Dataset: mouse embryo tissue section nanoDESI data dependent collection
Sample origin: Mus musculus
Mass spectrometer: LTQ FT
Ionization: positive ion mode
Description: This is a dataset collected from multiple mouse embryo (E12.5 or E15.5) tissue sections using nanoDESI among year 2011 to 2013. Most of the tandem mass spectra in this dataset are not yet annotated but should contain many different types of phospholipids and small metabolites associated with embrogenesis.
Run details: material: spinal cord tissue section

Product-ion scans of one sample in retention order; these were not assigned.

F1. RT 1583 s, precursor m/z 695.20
         Peak m/z RelativeIntensity
         413.3804              1.00
         412.1071              0.29
         305.2665              0.15
         693.5321              0.14
         677.6714              0.09
         635.3796              0.09
         661.7946              0.08
         675.7051              0.07
         668.4709              0.06
         676.7220              0.06

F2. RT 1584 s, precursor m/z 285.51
         Peak m/z RelativeIntensity
         253.2218              1.00
         240.2397              0.62
         256.8847              0.46
         258.1770              0.43
         159.0527              0.28
         267.1833              0.20
         254.2486              0.19
         158.1771              0.15
         226.9683              0.14
         136.8172              0.14

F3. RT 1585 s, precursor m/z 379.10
         Peak m/z RelativeIntensity
         332.1343              1.00
         304.2465              0.54
         334.2894              0.48
         306.2563              0.37
         350.2126              0.30
         333.1648              0.25
         305.3566              0.22
         276.1914              0.21
         140.0577              0.21
         179.0566              0.20

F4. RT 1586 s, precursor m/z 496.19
         Peak m/z RelativeIntensity
         467.2911              1.00
         439.2732              0.40
         477.3336              0.36
         437.3378              0.21
         391.1338              0.20
         463.2603              0.15
         468.3088              0.15
         370.2512              0.14
         451.3292              0.14
         383.2657              0.12

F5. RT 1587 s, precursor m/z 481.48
         Peak m/z RelativeIntensity
         463.4672              1.00
         462.4675              0.83
         436.1795              0.69
         406.3476              0.66
         184.0713              0.62
         449.4861              0.41
         435.3867              0.36
         434.2407              0.32
         307.9067              0.29
         423.2026              0.28

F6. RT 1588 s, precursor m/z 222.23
         Peak m/z RelativeIntensity
         162.9126              1.00
         195.1766              0.99
          98.0870              0.29
         204.1182              0.18
         179.0628              0.18
         175.8516              0.11
         163.9680              0.10
         177.1559              0.10
         164.9112              0.07
         193.1209              0.06

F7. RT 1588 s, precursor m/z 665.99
         Peak m/z RelativeIntensity
         636.2856              1.00
         608.3188              0.64
         647.3027              0.60
         414.1902              0.56
         648.4440              0.51
         413.2571              0.48
         637.2954              0.43
         383.2873              0.41
         592.3665              0.31
         607.5292              0.28

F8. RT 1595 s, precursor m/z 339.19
         Peak m/z RelativeIntensity
         213.0486              1.00
         280.9437              0.95
         321.2706              0.88
         279.1838              0.72
         307.3270              0.68
         277.1487              0.66
         191.1483              0.64
         322.3649              0.57
         294.2830              0.56
         249.0702              0.54

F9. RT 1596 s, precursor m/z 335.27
         Peak m/z RelativeIntensity
         262.1173              1.00
         305.1087              0.88
         277.2213              0.65
         317.1470              0.32
         306.1202              0.31
         307.2074              0.31
         147.9943              0.24
         288.1136              0.21
         303.0732              0.21
         316.0862              0.21

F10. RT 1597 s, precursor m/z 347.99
         Peak m/z RelativeIntensity
         289.1802              1.00
         206.1085              0.88
         164.9062              0.86
         320.2881              0.85
         302.0476              0.83
         222.1158              0.76
         330.1823              0.72
         163.9077              0.67
         329.2573              0.59
         276.0826              0.48

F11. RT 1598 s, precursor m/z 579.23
         Peak m/z RelativeIntensity
         546.2447              1.00
         547.2802              0.37
         535.3439              0.33
         518.3473              0.28
         504.4382              0.26
         534.2145              0.25
         560.5360              0.25
         519.4083              0.20
         532.4319              0.15
         261.2344              0.12

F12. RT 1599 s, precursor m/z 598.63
         Peak m/z RelativeIntensity
         435.3380              1.00
         580.0918              0.97
         277.1657              0.44
         472.2142              0.42
         347.0087              0.37
         278.0934              0.32
         436.3691              0.29
         551.0239              0.28
         409.2825              0.26
         534.1852              0.24

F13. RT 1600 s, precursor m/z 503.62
         Peak m/z RelativeIntensity
         474.3125              1.00
         429.3127              0.68
         473.6596              0.52
         430.1978              0.46
         485.4315              0.44
         486.4445              0.36
         475.2759              0.34
         395.1902              0.31
         319.1119              0.28
         442.2021              0.28

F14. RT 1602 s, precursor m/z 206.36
         Peak m/z RelativeIntensity
         147.0455              1.00
         176.8866              0.18
         140.0010              0.12
         179.1923              0.09
         112.1190              0.05
          86.0508              0.05
          96.9822              0.03
          81.9565              0.02
         186.9907              0.02

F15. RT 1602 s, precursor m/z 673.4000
         Peak m/z RelativeIntensity
         390.1682              1.00
         389.1308              0.77
         305.1983              0.13
         306.3081              0.08
         391.2276              0.05
         264.0802              0.03

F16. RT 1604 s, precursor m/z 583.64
         Peak m/z RelativeIntensity
         554.3281              1.00
         536.3357              0.58
         457.3773              0.53
         261.1593              0.38
         345.3038              0.38
         343.2479              0.30
         565.5681              0.25
         564.4888              0.25
         555.4371              0.25
         263.1758              0.24

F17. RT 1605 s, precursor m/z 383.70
         Peak m/z RelativeIntensity
         349.0399              1.00
         321.0228              0.62
         367.2934              0.17
         305.2038              0.14
         293.1650              0.06
         339.1833              0.03
         324.3221              0.02

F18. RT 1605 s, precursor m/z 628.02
         Peak m/z RelativeIntensity
         599.2110              1.00
         345.1806              0.62
         609.6060              0.40
         555.3712              0.35
         583.3221              0.32
         595.4525              0.30
         570.6107              0.23
         610.6709              0.23
         569.4441              0.22
         618.0266              0.22

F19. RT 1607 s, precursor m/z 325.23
         Peak m/z RelativeIntensity
         294.1368              1.00
         309.0289              0.24
         291.0587              0.10
         280.1414              0.08
         307.2729              0.06
         252.1796              0.06
         298.2015              0.05
         213.0760              0.04
         263.2438              0.04
         267.2128              0.03

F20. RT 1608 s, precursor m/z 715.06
         Peak m/z RelativeIntensity
         695.6934              1.00
         655.6233              0.80
         713.4288              0.67
         697.6028              0.66
         696.7603              0.61
         685.3506              0.50
         602.4344              0.44
         431.2517              0.43
         657.5139              0.38
         683.5952              0.38

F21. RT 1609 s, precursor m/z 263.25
         Peak m/z RelativeIntensity
         218.1726              1.00
         147.9890              0.32
         234.2008              0.20
         235.1241              0.15
         236.1627              0.12
         216.1729              0.12
         138.8690              0.11
         190.2066              0.10
         217.0781              0.10
         149.0493              0.05

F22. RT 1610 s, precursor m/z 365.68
         Peak m/z RelativeIntensity
         183.0578              1.00
         262.2900              0.48
         307.2503              0.48
         203.0568              0.16
         247.2084              0.15
         205.1261              0.14
         319.1980              0.12
         185.0277              0.11
         126.0723              0.09
         347.3494              0.08

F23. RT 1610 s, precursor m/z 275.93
         Peak m/z RelativeIntensity
         246.8689              1.00
         248.1681              0.47
         266.3033              0.38
         150.8380              0.18
         257.2124              0.14
         221.2514              0.11
         193.9890              0.10
         264.9464              0.09
         174.8545              0.07
         165.1154              0.07

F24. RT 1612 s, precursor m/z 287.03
         Peak m/z RelativeIntensity
         240.0868              1.00
         209.0486              0.49
         245.2201              0.43
         255.1712              0.31
         259.1005              0.31
         244.2008              0.31
         273.0108              0.29
         258.1859              0.26
         269.9985              0.18
         226.1081              0.13

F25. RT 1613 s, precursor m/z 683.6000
         Peak m/z RelativeIntensity
         655.3788              1.00
         637.3591              0.51
         512.2979              0.45
         611.3314              0.25
         445.2856              0.21
         558.3485              0.17
         654.3376              0.15
         656.3646              0.10
         665.3375              0.10
         597.2930              0.08

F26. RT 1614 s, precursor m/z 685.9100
         Peak m/z RelativeIntensity
         656.4238              1.00
         638.4185              0.66
         513.3627              0.35
         657.2980              0.34
         446.3956              0.27
         560.3470              0.27
         655.8055              0.26
         627.6334              0.26
         666.3536              0.26
         667.3448              0.25

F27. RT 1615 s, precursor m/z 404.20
         Peak m/z RelativeIntensity
         377.2865              1.00
         345.2235              0.78
         344.1703              0.66
         386.6790              0.65
         361.3988              0.60
         359.1047              0.54
         214.0157              0.44
         371.1384              0.40
         357.3799              0.36
         332.1478              0.36

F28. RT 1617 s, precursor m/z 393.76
         Peak m/z RelativeIntensity
         335.3251              1.00
         290.2369              0.98
         375.1130              0.18
         336.2853              0.17
         126.0203              0.16
         361.3380              0.13
         268.3052              0.10
         349.2553              0.08
         281.1909              0.08
         333.2534              0.08

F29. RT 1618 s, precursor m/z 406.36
         Peak m/z RelativeIntensity
         345.2740              1.00
         347.2302              0.99
         377.1753              0.98
         280.0526              0.94
         373.3467              0.85
         346.1528              0.71
         378.1595              0.71
         321.2512              0.58
         293.2263              0.58
         389.2892              0.57

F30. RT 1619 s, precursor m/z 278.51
         Peak m/z RelativeIntensity
         202.1153              1.00
         233.1235              0.87
         205.0761              0.79
         126.0334              0.39
         138.0254              0.33
         200.9432              0.29
         212.2299              0.27
         203.1727              0.17
         250.0349              0.17
         166.0426              0.16

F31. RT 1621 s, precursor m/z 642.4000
         Peak m/z RelativeIntensity
         595.2223              1.00
         569.3352              0.67
         335.3497              0.55
         283.3490              0.47
         568.5488              0.43
         597.3488              0.36
         596.2578              0.33
         624.3594              0.29
         570.3654              0.28
         613.2631              0.24

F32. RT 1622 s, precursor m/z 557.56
         Peak m/z RelativeIntensity
         530.3324              1.00
         387.3571              0.93
         528.2893              0.49
         512.2500              0.44
         320.2903              0.30
         433.2366              0.21
         486.3077              0.16
         529.2531              0.11
         484.3582              0.09
         321.3568              0.07

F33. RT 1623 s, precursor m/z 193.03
         Peak m/z RelativeIntensity
         175.1096              1.00
         166.0565              0.95
         174.0303              0.83
         165.1288              0.37
         118.8736              0.21
         103.8963              0.18
         105.0890              0.15
         126.1331              0.15
         132.9899              0.13
         150.1509              0.12

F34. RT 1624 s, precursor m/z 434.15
         Peak m/z RelativeIntensity
         405.2015              1.00
         387.3315              0.25
         406.3801              0.19
         262.1941              0.17
         304.1083              0.12
         308.2351              0.12
         361.2927              0.11
         359.1513              0.09
         388.2038              0.09
         415.2926              0.08

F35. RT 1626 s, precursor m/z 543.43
         Peak m/z RelativeIntensity
         523.2621              1.00
         261.1703              0.94
         305.3206              0.75
         526.3635              0.67
         260.0998              0.65
         326.7928              0.63
         497.0950              0.51
         397.2065              0.44
         483.2715              0.40
         478.5549              0.39

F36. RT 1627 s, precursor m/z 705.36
         Peak m/z RelativeIntensity
         342.1300              1.00
         580.4103              0.68
         467.2804              0.34
         261.1974              0.30
         687.5294              0.30
         686.5323              0.29
         659.3503              0.25
         685.5048              0.20
         579.6779              0.20
         661.0120              0.19

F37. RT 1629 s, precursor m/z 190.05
         Peak m/z RelativeIntensity
         173.0885              1.00
         172.1368              0.26
         171.0576              0.21
         145.0580              0.19
         174.1108              0.15
         176.0455              0.15
         154.9581              0.13
         163.1717              0.12
         149.1743              0.07
         119.9236              0.07

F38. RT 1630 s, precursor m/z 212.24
         Peak m/z RelativeIntensity
         195.9589              1.00
         194.9434              0.49
         167.8606              0.29
         167.0558              0.28
         156.9642              0.26
         183.1305              0.25
         184.8460              0.20
         179.1792              0.14
         134.0514              0.13
         136.0848              0.12

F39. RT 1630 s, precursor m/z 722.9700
         Peak m/z RelativeIntensity
         659.0594              1.00
         705.0248              0.81
         533.1346              0.31
         615.1758              0.10
         612.9812              0.10
         597.0748              0.06
         694.5051              0.05
         660.2065              0.04
         679.5682              0.04
         532.5219              0.04

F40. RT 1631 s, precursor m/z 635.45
         Peak m/z RelativeIntensity
         617.3740              1.00
         509.2555              0.99
         588.2092              0.50
         510.4294              0.47
         618.2847              0.45
         384.2635              0.42
         589.2466              0.35
         616.6033              0.35
         603.4531              0.34
         575.3304              0.32

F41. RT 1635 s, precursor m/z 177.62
         Peak m/z RelativeIntensity
         149.0545              1.00
         149.8944              0.19
         160.9231              0.12
         163.0574              0.11
         159.0399              0.10
         108.8815              0.07
         136.0503              0.04
          99.1302              0.04
         159.8367              0.04
         142.0800              0.03

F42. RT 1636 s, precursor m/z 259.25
         Peak m/z RelativeIntensity
         215.0005              1.00
         244.2644              0.67
         161.1354              0.39
         105.1270              0.21
         230.9408              0.20
         240.1349              0.19
         203.9603              0.19
         156.1246              0.17
         186.0915              0.16
         162.0298              0.15

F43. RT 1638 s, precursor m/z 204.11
         Peak m/z RelativeIntensity
         185.0382              1.00
         177.0710              0.97
         157.1061              0.81
         120.9508              0.49
         146.1153              0.48
         145.0597              0.28
          87.9352              0.27
         164.8816              0.27
         130.9370              0.21
         115.0262              0.20

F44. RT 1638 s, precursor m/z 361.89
         Peak m/z RelativeIntensity
         334.2312              1.00
         302.1908              0.33
         236.2437              0.31
         333.2609              0.28
         335.2465              0.27
         318.0728              0.26
         305.0108              0.25
         261.1451              0.25
         330.0165              0.21
         263.0771              0.18

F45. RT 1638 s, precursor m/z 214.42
         Peak m/z RelativeIntensity
         131.0989              1.00
         158.1637              0.47
         112.0475              0.40
         183.1516              0.33
         200.1245              0.23
          97.0864              0.22
         187.0493              0.18
         179.0614              0.17
         185.1874              0.16
         161.1691              0.12

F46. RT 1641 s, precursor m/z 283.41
         Peak m/z RelativeIntensity
         236.9412              1.00
         158.0563              0.95
         253.1984              0.51
         255.1870              0.43
         250.2813              0.33
         209.0759              0.24
         251.1960              0.23
          97.8717              0.15
         159.1624              0.12
         237.9923              0.10

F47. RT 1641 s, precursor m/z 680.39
         Peak m/z RelativeIntensity
         652.3115              1.00
         647.2810              0.68
         653.3598              0.36
         661.3295              0.35
         662.4066              0.34
         648.2732              0.24
         429.0892              0.23
         619.1755              0.23
         538.3101              0.20
         663.4177              0.19

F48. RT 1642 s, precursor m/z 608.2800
         Peak m/z RelativeIntensity
         589.3718              1.00
         495.3995              0.59
         575.5821              0.48
         551.2531              0.42
         561.2234              0.36
         550.2827              0.34
         548.2441              0.32
         563.4751              0.31
         549.1908              0.31
         580.4460              0.31

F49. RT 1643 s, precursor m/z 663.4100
         Peak m/z RelativeIntensity
         635.2878              1.00
         591.2535              0.53
         413.2352              0.52
         370.2994              0.46
         647.2548              0.37
         636.3676              0.31
         538.2098              0.22
         243.1656              0.20
         617.3159              0.20
         414.2186              0.19

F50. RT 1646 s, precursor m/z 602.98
         Peak m/z RelativeIntensity
         574.2887              1.00
         528.1764              0.79
         498.2819              0.48
         575.2845              0.26
         530.2233              0.25
         529.2003              0.21
         477.1994              0.20
         430.1593              0.20
         484.2155              0.16
         482.1376              0.16

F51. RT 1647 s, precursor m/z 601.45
         Peak m/z RelativeIntensity
         574.2980              1.00
         528.2131              0.86
         498.3339              0.51
         530.3328              0.24
         484.2271              0.20
         482.1614              0.18
         430.2063              0.17
         384.1470              0.13
         477.4189              0.13
         305.2610              0.13

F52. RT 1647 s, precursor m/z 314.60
         Peak m/z RelativeIntensity
         296.8613              1.00
         271.2092              0.62
         282.0712              0.62
         246.2850              0.44
         287.1776              0.43
         279.3275              0.41
         187.1336              0.37
         224.1301              0.37
         134.9516              0.34
         282.7547              0.29

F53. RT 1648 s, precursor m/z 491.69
         Peak m/z RelativeIntensity
         473.3644              1.00
         472.5058              0.54
         459.3601              0.24
         433.3479              0.22
         474.5073              0.20
         431.2839              0.19
         463.2779              0.14
         446.3553              0.13
         430.3241              0.10
         432.1666              0.10

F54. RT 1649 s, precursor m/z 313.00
         Peak m/z RelativeIntensity
         294.1646              1.00
         280.1498              0.49
         222.1460              0.22
         265.9916              0.22
         284.2942              0.22
         281.1307              0.21
         269.2739              0.19
         295.0576              0.16
         268.3260              0.11
         267.1484              0.09

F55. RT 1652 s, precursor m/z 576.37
         Peak m/z RelativeIntensity
         557.5028              1.00
         517.4425              0.69
         544.4832              0.60
         529.3632              0.45
         545.3151              0.44
         559.6805              0.41
         558.5593              0.39
         531.3541              0.38
         543.7925              0.25
         519.6611              0.21

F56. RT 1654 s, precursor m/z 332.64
         Peak m/z RelativeIntensity
         206.1112              1.00
         140.0887              0.84
         261.2163              0.55
         303.2593              0.30
         287.2582              0.29
         207.0391              0.29
         273.2093              0.28
         286.2454              0.27
         304.2443              0.26
         111.9670              0.24

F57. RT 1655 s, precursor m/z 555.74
         Peak m/z RelativeIntensity
         527.2741              1.00
         528.2477              0.27
         451.2881              0.13
         305.1274              0.06
         483.1966              0.05
         430.1893              0.04
         499.1831              0.04
         452.2904              0.03
         529.3550              0.03
         465.1623              0.02

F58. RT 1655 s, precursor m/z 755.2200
         Peak m/z RelativeIntensity
         695.4227              1.00
         571.5212              0.27
         696.5084              0.23
         389.2994              0.08
         711.4861              0.08
         722.5334              0.06
         708.2660              0.05
         737.9429              0.05
         723.3322              0.04
         697.8707              0.04

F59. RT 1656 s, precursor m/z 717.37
         Peak m/z RelativeIntensity
         308.3122              1.00
         309.3464              0.70
         657.5515              0.39
         699.6423              0.30
         467.3749              0.30
         698.7023              0.27
         684.8367              0.25
         575.6644              0.23
         656.6381              0.20
         434.2971              0.19

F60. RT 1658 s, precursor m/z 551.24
         Peak m/z RelativeIntensity
         533.0663              1.00
         487.0253              0.58
         503.2560              0.39
         505.1838              0.25
         459.0481              0.24
         495.4227              0.19
         501.1899              0.18
         457.2885              0.08
         473.2104              0.08
         488.2195              0.06

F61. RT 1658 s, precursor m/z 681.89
         Peak m/z RelativeIntensity
         652.2199              1.00
         653.2919              0.32
         663.5847              0.29
         664.4557              0.27
         655.3502              0.27
         399.3821              0.18
         662.7928              0.16
         430.2775              0.13
         637.4551              0.12
         576.2092              0.10

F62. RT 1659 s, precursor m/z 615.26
         Peak m/z RelativeIntensity
         332.2378              1.00
         331.2405              1.00
         557.2913              0.94
         305.3137              0.60
         596.9490              0.42
         597.5834              0.38
         569.2526              0.28
         306.3162              0.26
         583.4301              0.25
         582.2780              0.24

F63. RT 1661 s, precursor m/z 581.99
         Peak m/z RelativeIntensity
         261.0891              1.00
         456.1790              0.68
         262.1018              0.64
         535.2980              0.64
         343.2882              0.53
         331.1801              0.47
         553.1676              0.40
         342.2156              0.38
         330.0921              0.27
         452.1593              0.18

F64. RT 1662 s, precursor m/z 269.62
         Peak m/z RelativeIntensity
         157.0720              1.00
         236.9631              0.61
         241.0139              0.35
         223.0775              0.35
         168.9335              0.19
          80.9582              0.17
         167.9879              0.14
         207.2016              0.13
         109.0905              0.13
         208.0293              0.13

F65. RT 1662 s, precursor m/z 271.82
         Peak m/z RelativeIntensity
         168.9143              1.00
         240.0309              0.27
         214.0362              0.11
         242.8516              0.11
         227.1446              0.08
         169.9374              0.08
         194.1580              0.07
         213.1344              0.06
         254.2538              0.06
         186.9013              0.06

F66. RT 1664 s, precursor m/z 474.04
         Peak m/z RelativeIntensity
         456.0116              1.00
         305.2300              0.31
         415.4464              0.21
         455.2986              0.20
         427.3263              0.18
         413.2980              0.17
         446.1903              0.17
         279.1829              0.17
         348.0943              0.16
         191.0488              0.15

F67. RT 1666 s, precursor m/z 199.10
         Peak m/z RelativeIntensity
         170.0883              1.00
         171.1457              0.48
         165.9852              0.43
         137.9799              0.38
         152.1200              0.38
         127.0366              0.36
         166.9071              0.33
         139.0679              0.29
         116.0298              0.29
         184.1870              0.26

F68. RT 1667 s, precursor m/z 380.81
         Peak m/z RelativeIntensity
         334.1578              1.00
         362.3264              0.54
         348.1363              0.46
         352.2525              0.31
         335.3026              0.28
         209.1626              0.27
         321.2219              0.24
         317.9634              0.17
         320.3069              0.16
         291.3370              0.15

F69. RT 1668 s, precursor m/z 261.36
         Peak m/z RelativeIntensity
         234.0881              1.00
         137.0406              0.39
         182.9532              0.27
         136.1233              0.26
         190.1334              0.19
         149.1600              0.15
         244.1328              0.11
         206.2603              0.08
         148.0196              0.08
         150.1029              0.07

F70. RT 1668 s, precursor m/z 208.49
         Peak m/z RelativeIntensity
          97.8711              1.00
         179.0906              0.69
         165.1304              0.49
         111.9278              0.25
         141.0844              0.19
         164.0502              0.16
         132.9550              0.15
         181.0665              0.12
         177.0429              0.06
         122.0777              0.05

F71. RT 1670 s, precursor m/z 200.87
         Peak m/z RelativeIntensity
         169.0684              1.00
         184.0523              0.32
         158.9244              0.30
         167.9177              0.28
         108.0340              0.20
         171.9667              0.19
         183.1822              0.19
          95.0315              0.18
         148.0239              0.17
         142.0257              0.16

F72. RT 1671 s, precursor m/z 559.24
         Peak m/z RelativeIntensity
         387.2295              1.00
         530.3193              0.99
         512.2006              0.38
         320.2544              0.29
         433.2944              0.26
         531.3159              0.23
         388.1749              0.19
         486.3196              0.15
         513.2426              0.11
         321.2723              0.09

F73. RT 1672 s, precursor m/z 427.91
         Peak m/z RelativeIntensity
         411.3102              1.00
         384.0757              1.00
         315.2952              0.98
         409.4267              0.91
         410.1551              0.90
         301.0987              0.63
         395.3254              0.50
         355.2862              0.42
         383.0574              0.38
         311.2816              0.35

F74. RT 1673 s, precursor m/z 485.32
         Peak m/z RelativeIntensity
         466.3440              1.00
         456.1908              0.60
         467.3282              0.51
         440.3542              0.37
         452.2943              0.32
         426.9209              0.31
         457.3333              0.31
         425.4723              0.27
         438.4500              0.26
         439.3853              0.23

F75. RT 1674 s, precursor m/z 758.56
         Peak m/z RelativeIntensity
         698.4845              1.00
         739.6581              0.48
         697.5723              0.37
         699.5641              0.35
         713.7197              0.23
         725.4730              0.20
         701.5117              0.17
         730.3822              0.17
         574.5659              0.14
         711.9038              0.13

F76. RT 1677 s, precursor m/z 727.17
         Peak m/z RelativeIntensity
         699.3188              1.00
         653.2329              0.45
         623.2910              0.25
         700.3173              0.25
         655.3390              0.18
         654.2218              0.10
         609.3057              0.10
         373.2664              0.10
         430.1551              0.10
         509.3329              0.10

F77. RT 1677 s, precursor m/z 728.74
         Peak m/z RelativeIntensity
         699.2892              1.00
         653.2507              0.38
         700.2825              0.36
         623.3146              0.23
         655.3243              0.16
         654.2566              0.13
         373.1879              0.11
         555.2873              0.09
         609.2559              0.09
         433.1647              0.08

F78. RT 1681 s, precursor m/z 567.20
         Peak m/z RelativeIntensity
         509.0280              1.00
         538.5945              1.00
         540.3596              0.84
         522.4259              0.70
         550.4615              0.70
         442.0305              0.56
         503.6994              0.52
         465.4781              0.49
         385.1360              0.49
         504.6574              0.49

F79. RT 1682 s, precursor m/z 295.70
         Peak m/z RelativeIntensity
         251.1275              1.00
         263.1495              0.96
         278.3179              0.95
         277.1865              0.92
          95.0074              0.83
         207.1779              0.67
         268.2584              0.64
         267.0195              0.60
         137.1549              0.46
         221.1655              0.41

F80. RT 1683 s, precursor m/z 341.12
         Peak m/z RelativeIntensity
         323.3301              1.00
         281.0940              0.95
         207.9863              0.88
         308.3414              0.64
         268.2681              0.63
         279.1595              0.61
         309.2225              0.52
         322.3946              0.51
         280.1455              0.51
         296.1601              0.44

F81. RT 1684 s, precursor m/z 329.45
         Peak m/z RelativeIntensity
         312.2869              1.00
         313.1032              0.74
         268.2720              0.47
         204.9397              0.44
         147.9347              0.39
         271.1118              0.25
         296.2593              0.21
         311.2090              0.21
         201.0805              0.21
         297.0251              0.21

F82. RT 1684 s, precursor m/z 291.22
         Peak m/z RelativeIntensity
         274.0815              1.00
         273.0831              0.67
         259.2408              0.28
         256.2233              0.23
         258.2837              0.20
         264.2265              0.10
         241.2538              0.09
         262.1772              0.08
         252.0267              0.07
         239.2977              0.05

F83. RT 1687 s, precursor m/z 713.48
         Peak m/z RelativeIntensity
         430.2917              1.00
         695.6746              0.67
         694.7042              0.59
         693.7253              0.32
         429.5156              0.29
         696.6128              0.27
         655.5276              0.26
         667.5481              0.23
         653.4440              0.22
         681.4070              0.18

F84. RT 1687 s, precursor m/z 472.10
         Peak m/z RelativeIntensity
         455.2227              1.00
         277.1211              0.58
         346.0357              0.47
         454.5298              0.22
         409.1233              0.19
         453.5082              0.17
         443.9861              0.16
         347.0121              0.14
         411.1265              0.12
         289.2950              0.12

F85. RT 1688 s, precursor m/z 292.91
         Peak m/z RelativeIntensity
         264.2038              1.00
         275.2209              0.41
         265.1941              0.28
         261.1370              0.28
         221.2393              0.27
         235.0435              0.25
         208.0766              0.23
         157.0765              0.21
         219.9089              0.21
         247.1257              0.19

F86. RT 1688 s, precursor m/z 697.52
         Peak m/z RelativeIntensity
         389.1729              1.00
         414.3118              0.60
         413.3374              0.39
         330.0959              0.20
         305.2070              0.13
         669.3184              0.09
         390.2075              0.08
         331.2690              0.08
         306.2438              0.07
         661.3391              0.05

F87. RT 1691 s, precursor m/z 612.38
         Peak m/z RelativeIntensity
         330.1603              1.00
         305.2406              0.33
         356.1746              0.27
         594.0978              0.25
         355.1373              0.25
         579.3727              0.24
         595.4929              0.24
         584.4160              0.23
         593.1057              0.20
         441.3694              0.16

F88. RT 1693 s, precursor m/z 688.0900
         Peak m/z RelativeIntensity
         437.1758              1.00
         405.2137              0.84
         655.1674              0.72
         629.5460              0.41
         562.2141              0.38
         669.4304              0.36
         627.3553              0.35
         656.2666              0.34
         670.3582              0.33
         527.2566              0.31

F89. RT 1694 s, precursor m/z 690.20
         Peak m/z RelativeIntensity
         527.3141              1.00
         672.0465              0.93
         509.2379              0.54
         673.1503              0.50
         548.3804              0.47
         565.1315              0.45
         657.7463              0.37
         629.3615              0.34
         407.3852              0.32
         605.5366              0.32

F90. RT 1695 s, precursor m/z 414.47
         Peak m/z RelativeIntensity
         397.2804              1.00
         295.0881              0.48
         365.2354              0.44
         132.0483              0.33
         381.3096              0.24
         322.8397              0.23
         255.1731              0.20
         301.1599              0.19
         395.6588              0.17
         326.1667              0.15

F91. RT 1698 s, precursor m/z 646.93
         Peak m/z RelativeIntensity
         364.1250              1.00
         505.4096              0.95
         363.1638              0.61
         615.3741              0.61
         629.5836              0.58
         365.1418              0.54
         628.6871              0.49
         569.3378              0.43
         630.4781              0.40
         599.4990              0.36

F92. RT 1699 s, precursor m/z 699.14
         Peak m/z RelativeIntensity
         389.1261              1.00
         390.2463              0.84
         391.1199              0.42
         680.3969              0.41
         558.3862              0.39
         332.0532              0.38
         333.3297              0.32
         283.2696              0.31
         681.6722              0.30
         331.2767              0.29

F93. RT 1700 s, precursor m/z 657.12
         Peak m/z RelativeIntensity
         374.3020              1.00
         648.2864              0.80
         430.7125              0.80
         375.3127              0.77
         436.0573              0.67
         417.8506              0.64
         635.4640              0.49
         335.3774              0.48
         639.5867              0.48
         645.5580              0.47

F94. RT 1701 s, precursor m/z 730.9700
         Peak m/z RelativeIntensity
         670.5687              1.00
         554.8632              0.81
         687.9474              0.65
         672.4364              0.54
         418.4055              0.54
         331.2214              0.52
         701.4307              0.52
         669.9264              0.50
         665.6906              0.44
         625.6134              0.41

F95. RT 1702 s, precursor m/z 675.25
         Peak m/z RelativeIntensity
         655.5948              1.00
         615.5477              0.74
         656.5955              0.72
         657.5524              0.59
         673.5889              0.43
         614.6718              0.24
         628.4357              0.22
         643.5911              0.22
         630.4274              0.20
         629.4795              0.19

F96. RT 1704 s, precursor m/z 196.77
         Peak m/z RelativeIntensity
         139.1144              1.00
         179.0953              0.74
         169.0690              0.72
         152.1043              0.55
         150.0685              0.25
         165.0681              0.22
          68.9859              0.19
         164.1939              0.19
         175.1122              0.18
         161.8462              0.17

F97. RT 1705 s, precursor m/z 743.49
         Peak m/z RelativeIntensity
         725.7865              1.00
         726.6663              0.80
         685.5051              0.63
         725.0123              0.61
         698.6641              0.38
         711.6150              0.31
         712.6863              0.31
         715.0980              0.31
         697.7214              0.30
         714.0358              0.23

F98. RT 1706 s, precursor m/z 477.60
         Peak m/z RelativeIntensity
         449.2271              1.00
         403.1328              0.98
         373.2597              0.60
         305.1546              0.34
         352.1458              0.28
         405.1799              0.24
         359.2449              0.20
         387.2606              0.18
         450.3168              0.13
         460.4612              0.12

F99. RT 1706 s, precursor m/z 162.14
         Peak m/z RelativeIntensity
         132.9157              1.00
         115.0585              0.35
         104.9296              0.23
         146.0788              0.16
          59.9449              0.08
         134.0558              0.07
         102.9783              0.05

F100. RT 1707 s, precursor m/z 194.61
         Peak m/z RelativeIntensity
         167.1608              1.00
         151.0571              0.84
         166.1588              0.75
         149.0626              0.35
         177.1473              0.27
         125.9874              0.24
         123.0766              0.20
          89.0285              0.16
         133.0430              0.11
         108.0752              0.10

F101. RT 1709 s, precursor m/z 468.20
         Peak m/z RelativeIntensity
         449.5457              1.00
         261.1265              0.93
         422.3011              0.68
         421.2544              0.56
         409.2482              0.55
         439.0248              0.45
         424.1690              0.40
         342.2723              0.39
         326.9185              0.38
         441.2001              0.36

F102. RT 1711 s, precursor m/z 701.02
         Peak m/z RelativeIntensity
         669.2608              1.00
         451.2276              0.80
         627.3469              0.35
         641.4890              0.25
         683.5762              0.23
         655.3320              0.19
         682.6904              0.15
         670.3068              0.14
         681.5822              0.11
         671.4161              0.09

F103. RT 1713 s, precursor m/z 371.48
         Peak m/z RelativeIntensity
         353.2240              1.00
         309.9382              0.88
         307.0837              0.85
         342.0596              0.83
         335.2288              0.75
         338.0910              0.54
         221.9666              0.54
         327.3187              0.46
         252.2430              0.43
         325.3213              0.38

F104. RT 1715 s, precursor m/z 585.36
         Peak m/z RelativeIntensity
         557.4556              1.00
         558.3369              0.92
         567.4802              0.39
         553.4596              0.29
         528.3795              0.29
         513.5219              0.25
         541.4591              0.25
         527.2579              0.24
         484.3744              0.23
         554.4030              0.21

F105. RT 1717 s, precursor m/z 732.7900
         Peak m/z RelativeIntensity
         699.4690              1.00
         713.6879              0.89
         673.5759              0.56
         672.4211              0.41
         700.5746              0.37
         401.3421              0.36
         714.6365              0.36
         718.8712              0.33
         701.4999              0.29
         531.5447              0.26

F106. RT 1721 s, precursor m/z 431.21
         Peak m/z RelativeIntensity
         402.2127              1.00
         403.2431              0.20
         326.2079              0.15
         305.2145              0.05
         327.2083              0.03
         358.2650              0.03
         404.2122              0.03
         340.2774              0.02
         180.1200              0.02
         311.2170              0.02

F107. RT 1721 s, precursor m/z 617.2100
         Peak m/z RelativeIntensity
         599.4580              1.00
         598.3740              0.97
         558.2971              0.82
         557.4171              0.77
         589.3475              0.42
         559.5015              0.39
         556.8087              0.37
         588.5449              0.36
         571.3723              0.30
         570.4428              0.28

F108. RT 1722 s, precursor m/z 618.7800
         Peak m/z RelativeIntensity
         559.4116              1.00
         477.2946              0.80
         599.3888              0.77
         600.3539              0.59
         601.4784              0.54
         558.3280              0.51
         590.2473              0.46
         368.1891              0.45
         572.3372              0.36
         476.6538              0.33

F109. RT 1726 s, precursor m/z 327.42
         Peak m/z RelativeIntensity
         294.2360              1.00
         309.0652              0.57
         291.0028              0.20
         215.1138              0.19
         233.1925              0.18
         283.1425              0.16
         263.0014              0.14
         280.1978              0.10
         295.2567              0.09
         229.1837              0.07

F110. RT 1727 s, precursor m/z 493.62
         Peak m/z RelativeIntensity
         381.3960              1.00
         352.1466              0.88
         461.3306              0.86
         475.4173              0.76
         435.3204              0.75
         448.3853              0.60
         433.2816              0.59
         434.1813              0.47
         474.4665              0.43
         351.1467              0.42

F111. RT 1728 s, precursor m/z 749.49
         Peak m/z RelativeIntensity
         722.3890              1.00
         720.3357              0.94
         731.5376              0.75
         386.1752              0.74
         734.2389              0.74
         705.4679              0.71
         625.3443              0.62
         716.8601              0.59
         730.6006              0.59
         430.3423              0.57

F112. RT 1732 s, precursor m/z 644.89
         Peak m/z RelativeIntensity
         585.5411              1.00
         625.6201              0.83
         611.3906              0.47
         571.5134              0.43
         597.3969              0.40
         586.7510              0.25
         599.4241              0.24
         626.6781              0.23
         615.4579              0.22
         627.6154              0.21

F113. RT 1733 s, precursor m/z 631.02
         Peak m/z RelativeIntensity
         613.5946              1.00
         612.5653              0.80
         571.5517              0.60
         573.4387              0.52
         611.4911              0.47
         599.4645              0.44
         572.3995              0.40
         585.4747              0.40
         541.6187              0.32
         347.2174              0.30

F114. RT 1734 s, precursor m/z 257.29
         Peak m/z RelativeIntensity
         225.1366              1.00
         240.1615              0.98
         228.1339              0.88
         239.2846              0.88
         210.1057              0.76
         118.8916              0.73
         181.1771              0.70
         198.7892              0.70
         242.8917              0.69
         206.1917              0.65

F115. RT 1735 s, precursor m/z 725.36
         Peak m/z RelativeIntensity
         706.7946              1.00
         660.8769              0.82
         707.6182              0.70
         696.1383              0.54
         360.2731              0.53
         688.6812              0.53
         714.2832              0.46
         680.2939              0.41
         703.2146              0.39
         678.4083              0.38

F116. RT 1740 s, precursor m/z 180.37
         Peak m/z RelativeIntensity
         101.0682              1.00
         101.9162              0.65
         148.0317              0.10
          69.0853              0.08
         123.0727              0.08
         167.9547              0.07
          88.8996              0.04
         152.1906              0.03
         153.0741              0.02
         136.1168              0.02

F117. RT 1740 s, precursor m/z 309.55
         Peak m/z RelativeIntensity
         262.0938              1.00
         280.1917              0.89
         263.1258              0.27
         137.0032              0.25
         281.1910              0.22
         236.1168              0.15
         195.1234              0.14
         233.9914              0.14
         196.2111              0.05
         190.2115              0.05

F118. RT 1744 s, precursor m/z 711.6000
         Peak m/z RelativeIntensity
         683.4050              1.00
         679.3877              0.81
         693.3997              0.72
         682.2621              0.69
         692.5640              0.66
         652.5388              0.61
         678.5098              0.48
         650.0023              0.43
         311.3802              0.39
         473.4107              0.35
